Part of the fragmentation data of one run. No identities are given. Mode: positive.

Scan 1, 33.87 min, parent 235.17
Ion m/z	RelativeIntensity
57.0712	1.6
128.9541	16.7
135.1374	1.6
144.9938	17.7
145.9963	1.7
179.1075	3.6
192.9021	1.9
235.1702	100.0

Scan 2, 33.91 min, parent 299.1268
Ion m/z	RelativeIntensity
57.0709	3.8
130.9391	47.9
153.0136	7.3
187.0018	100.0
243.0649	17.1

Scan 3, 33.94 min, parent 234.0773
Ion m/z	RelativeIntensity
54.0650	3.0
57.0290	3.0
87.0611	4.4
90.9302	3.7
112.0739	24.7
128.9541	22.2
144.9935	100.0
205.1237	4.9
234.0777	63.7

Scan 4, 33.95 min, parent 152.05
Ion m/z	RelativeIntensity
58.0663	12.6
59.0740	19.0
105.0712	1.1
152.0478	100.0

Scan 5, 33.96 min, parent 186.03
Ion m/z	RelativeIntensity
88.0225	33.3
121.0084	5.2
130.9395	4.6
139.0188	3.2
163.0186	92.3
164.0218	2.1
181.0293	100.0

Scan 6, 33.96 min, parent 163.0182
Ion m/z	RelativeIntensity
105.0344	39.6
107.0850	3.9
107.1145	4.1
121.0077	6.1
139.0183	19.8
163.0186	100.0

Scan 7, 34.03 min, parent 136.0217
Ion m/z	RelativeIntensity
52.2680	3.1
58.3237	2.4
61.8013	2.4
63.7810	2.6
71.1418	3.0
136.0222	100.0

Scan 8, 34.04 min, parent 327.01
Ion m/z	RelativeIntensity
52.0696	2.2
98.9850	100.0
174.9927	50.2
251.0006	16.0

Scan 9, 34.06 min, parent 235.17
Ion m/z	RelativeIntensity
57.0711	1.6
66.8936	1.4
84.0834	1.6
112.0738	1.9
128.9544	15.5
144.9937	14.5
179.1071	8.2
235.1700	100.0

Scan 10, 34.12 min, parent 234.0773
Ion m/z	RelativeIntensity
57.0709	5.6
103.8526	5.0
112.0741	31.0
128.9540	31.9
137.1636	7.0
144.9936	100.0
205.1225	8.2
212.8700	6.7
234.0774	95.0

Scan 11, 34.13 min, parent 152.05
Ion m/z	RelativeIntensity
58.0662	16.3
59.0740	17.4
60.0065	1.0
65.9543	1.0
96.8964	1.1
134.0607	1.1
137.1446	1.2
144.1608	1.2
152.0479	100.0

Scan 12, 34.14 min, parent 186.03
Ion m/z	RelativeIntensity
83.0865	3.7
88.0224	42.1
130.9393	2.2
139.0190	3.8
163.0187	100.0
164.0224	2.4
181.0294	98.2

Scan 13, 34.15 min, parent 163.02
Ion m/z	RelativeIntensity
70.0536	3.6
94.1137	3.5
105.0342	39.6
121.0077	4.6
139.0180	5.1
155.1922	3.7
163.0187	100.0

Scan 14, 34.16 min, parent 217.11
Ion m/z	RelativeIntensity
71.0813	5.0
101.0023	5.8
111.0450	31.1
130.0319	6.4
144.9928	13.7
155.0704	47.6
173.0811	61.3
199.0780	7.0
199.0974	7.3
217.1071	100.0

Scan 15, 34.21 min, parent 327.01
Ion m/z	RelativeIntensity
98.9850	100.0
174.9930	44.1
200.8534	2.9
251.0006	14.2
272.1002	2.9

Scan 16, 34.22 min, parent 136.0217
Ion m/z	RelativeIntensity
56.9824	2.4
62.9828	2.7
107.0870	2.9
136.0221	100.0

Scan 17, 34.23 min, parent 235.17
Ion m/z	RelativeIntensity
57.0711	1.3
102.8839	1.5
112.0734	1.6
128.9541	10.7
144.9937	10.5
179.1072	2.6
235.1701	100.0

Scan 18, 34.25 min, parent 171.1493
Ion m/z	RelativeIntensity
72.0454	30.4
83.0865	6.4
89.0718	56.5
114.9616	1.3
171.1497	100.0

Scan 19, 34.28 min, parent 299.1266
Ion m/z	RelativeIntensity
57.0708	4.0
68.0534	3.6
72.9761	3.5
130.9389	45.8
187.0017	100.0
243.0649	10.2

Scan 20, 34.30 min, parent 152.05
Ion m/z	RelativeIntensity
58.0662	15.5
59.0740	19.4
152.0477	100.0

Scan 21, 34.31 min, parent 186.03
Ion m/z	RelativeIntensity
83.0863	3.5
88.0223	37.7
121.0087	2.6
130.9392	2.5
139.0187	3.2
142.0688	2.4
145.0078	2.5
163.0186	100.0
181.0294	99.5

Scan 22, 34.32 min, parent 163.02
Ion m/z	RelativeIntensity
81.0952	4.0
105.0343	42.1
105.1381	4.3
112.9669	4.9
139.0187	9.2
163.0186	100.0

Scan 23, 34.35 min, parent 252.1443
Ion m/z	RelativeIntensity
59.0503	2.8
98.9850	48.9
104.1076	44.5
132.1023	8.6
135.1340	2.2
174.9937	3.4
175.0115	2.0
186.2402	2.1
189.9282	2.3
252.1448	100.0

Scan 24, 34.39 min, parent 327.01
Ion m/z	RelativeIntensity
98.9850	100.0
139.8393	2.4
174.9925	47.3
251.0012	14.1

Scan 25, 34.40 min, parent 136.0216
Ion m/z	RelativeIntensity
56.2680	2.3
57.1148	2.2
136.0220	100.0

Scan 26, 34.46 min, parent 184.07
Ion m/z	RelativeIntensity
60.0819	15.0
86.0973	100.0
125.0004	63.9

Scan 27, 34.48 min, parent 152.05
Ion m/z	RelativeIntensity
58.0662	13.0
59.0740	17.5
134.0606	1.2
152.0478	100.0

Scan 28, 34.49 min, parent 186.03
Ion m/z	RelativeIntensity
83.0864	2.4
88.0224	40.6
121.0084	2.5
130.9393	6.6
138.0559	2.1
139.0185	2.9
145.0092	2.6
163.0187	100.0
181.0293	97.8
182.0328	2.0

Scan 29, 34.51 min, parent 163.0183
Ion m/z	RelativeIntensity
54.9055	3.3
68.8958	3.8
105.0344	31.4
117.1339	3.8
118.1068	4.2
118.8994	4.2
134.1787	3.5
139.0186	6.1
163.0187	100.0

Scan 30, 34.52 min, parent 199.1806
Ion m/z	RelativeIntensity
69.0709	14.9
74.0974	100.0
83.0863	2.6
95.0612	2.0
100.0764	27.6
111.1175	15.1
157.9750	2.3
175.9858	18.0
199.1813	63.5

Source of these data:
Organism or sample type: Geodermatophilaceae_bacterium
Instrument: Q Exactive
Preparation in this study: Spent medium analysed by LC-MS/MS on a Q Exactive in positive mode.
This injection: strain: URHA0031; treatment: bacterial isolate incubation in plant exudates; method: Q Exactive, positive mode, LC-MS/MS; material: spent medium
Project: Avena isolates exudates uptake
Keywords: Avena, isolates, exudates, uptake
